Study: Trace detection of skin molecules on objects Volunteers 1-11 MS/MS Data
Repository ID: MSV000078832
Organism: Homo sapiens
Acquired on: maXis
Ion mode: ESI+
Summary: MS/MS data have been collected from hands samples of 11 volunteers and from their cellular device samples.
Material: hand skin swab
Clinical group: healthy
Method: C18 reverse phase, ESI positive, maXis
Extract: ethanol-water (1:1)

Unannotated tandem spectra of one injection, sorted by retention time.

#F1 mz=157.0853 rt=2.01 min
strong (>30%): 90.9739 97.0025 97.0613 106.9897 116.9703 121.0207 124.9977 133.9780 142.0390 142.9807 145.9914 153.9552 157.0828

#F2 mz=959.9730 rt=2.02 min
strong (>30%): 959.9644
medium (5-30%): 370.9254 528.6746 614.3896 768.9922 774.9326 794.5045 813.7928 827.5695 841.6869
weak (<5%): 254.0679

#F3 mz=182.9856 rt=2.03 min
strong (>30%): 97.9711 113.0671 121.0952 131.9700 133.9768 141.0641 141.9595 159.9665 173.0198 182.9854
medium (5-30%): 101.9474 153.9479 156.1346 165.0458 169.1826 178.8630

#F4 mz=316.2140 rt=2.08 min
strong (>30%): 180.0433 216.1173 291.2010 295.0795 316.2143
medium (5-30%): 149.0691 159.0812 178.1668 222.9453 237.9671 245.0947 270.0748 273.9450 278.8984 281.9024 290.1464 291.9073 307.9709

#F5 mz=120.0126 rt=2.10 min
strong (>30%): 96.9936 120.0092

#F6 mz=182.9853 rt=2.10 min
strong (>30%): 101.9553 115.9635 125.0599 131.9744 141.9585 143.9915 159.9678 160.9852 161.9709 177.9807
medium (5-30%): 98.9850 162.0038

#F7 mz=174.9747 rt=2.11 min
strong (>30%): 115.0380 154.0933 174.9716
medium (5-30%): 106.9924 135.0538 143.9987 156.9630 158.0038 159.0004 161.0029

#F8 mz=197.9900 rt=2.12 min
strong (>30%): 157.9562 158.0069 174.9723 175.9962 176.0214 179.0010 181.9856 190.1401 192.9809 194.9892
medium (5-30%): 87.0875 110.0045 156.9654

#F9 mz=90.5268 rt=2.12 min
strong (>30%): 79.0191 88.0240
medium (5-30%): 80.6089 88.5188 88.7397

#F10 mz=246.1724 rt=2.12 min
strong (>30%): 246.1696
medium (5-30%): 77.8754 134.9890 135.0525 135.0699 136.0703 144.0941 154.0883 169.0891 187.0955 187.1163 192.1281 219.0568 224.1342 226.8100
weak (<5%): 140.9599 230.0746

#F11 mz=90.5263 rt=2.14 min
strong (>30%): 79.0174 88.0219 90.5230
medium (5-30%): 88.5170

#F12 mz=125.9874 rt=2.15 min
strong (>30%): 84.9571 97.9982 109.0679 112.8409
medium (5-30%): 115.0360

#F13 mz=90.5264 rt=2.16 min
strong (>30%): 78.9764 79.0189 88.0224 89.0249
medium (5-30%): 88.0798

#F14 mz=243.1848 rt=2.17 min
strong (>30%): 243.1823
medium (5-30%): 86.0939 101.9454 108.9767 123.1171 146.9929 147.1135 158.0366 166.0080 185.0900 198.1349 202.0256 210.0357 221.0754 239.9872
weak (<5%): 212.1509

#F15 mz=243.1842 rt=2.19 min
strong (>30%): 243.1830
medium (5-30%): 85.0653 86.0968 95.0128 102.0900 123.1148 171.1127 177.1355 182.0825 185.0952 196.9105 199.0765 203.1436 238.7561 240.1410

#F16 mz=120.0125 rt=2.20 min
strong (>30%): 97.0294 117.0284 120.0088
medium (5-30%): 88.0181

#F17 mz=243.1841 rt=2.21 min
strong (>30%): 123.1150 243.1859
medium (5-30%): 82.0729 86.1013 107.9618 112.8453 119.9599 160.9857 166.9987 172.9075 182.0774 183.0959 184.9684 200.9953 219.0634 220.0202 229.9034 238.1085

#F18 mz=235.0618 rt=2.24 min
strong (>30%): 177.0828 183.1740

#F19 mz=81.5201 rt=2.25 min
strong (>30%): 79.0196 79.5218

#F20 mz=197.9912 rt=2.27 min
strong (>30%): 117.1360 156.9607 170.0140 174.0888 174.9741 175.9675 178.2012 186.0381 192.9812
medium (5-30%): 88.0517 96.9947 134.9477 158.0165 159.0006 166.0925 179.9899 180.9490 191.0245

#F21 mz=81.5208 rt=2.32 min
strong (>30%): 79.0180

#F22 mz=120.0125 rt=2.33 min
strong (>30%): 96.9926 97.0259 120.0122
weak (<5%): 117.1423

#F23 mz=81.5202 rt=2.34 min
strong (>30%): 79.0175

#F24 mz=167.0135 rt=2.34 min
strong (>30%): 84.9625 125.9874 143.9981 148.9499 151.0374
medium (5-30%): 126.9912

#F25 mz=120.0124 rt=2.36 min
strong (>30%): 120.0113
medium (5-30%): 78.9835 113.9654 117.0304

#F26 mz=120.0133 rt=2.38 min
strong (>30%): 120.0099
medium (5-30%): 96.9990 111.0249

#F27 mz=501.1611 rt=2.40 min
strong (>30%): 501.1589
medium (5-30%): 147.0771 157.0877 179.0810 245.0601 250.0387 269.1663 305.0284 323.3476 341.2157 372.4397 391.3468 403.6987 423.1445 431.7052 434.8142 444.7742 457.9614

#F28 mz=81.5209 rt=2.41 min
strong (>30%): 79.0173 79.1549 79.3781
medium (5-30%): 79.3975

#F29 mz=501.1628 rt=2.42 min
strong (>30%): 501.1596
medium (5-30%): 110.0735 191.0327 194.1073 211.0832 220.0237 317.0835 336.8762 343.0626 386.1747 405.7395 421.2935 423.0425 427.1143 464.8441 485.2601 498.0887 499.3012

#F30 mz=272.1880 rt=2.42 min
strong (>30%): 272.1848
medium (5-30%): 107.9637 124.1188 135.1187 140.1471 158.9805 171.1231 179.0465 191.0932 205.0160 210.7712 220.0473 228.0101 229.1889 240.0763 248.0050 257.0980 258.0204
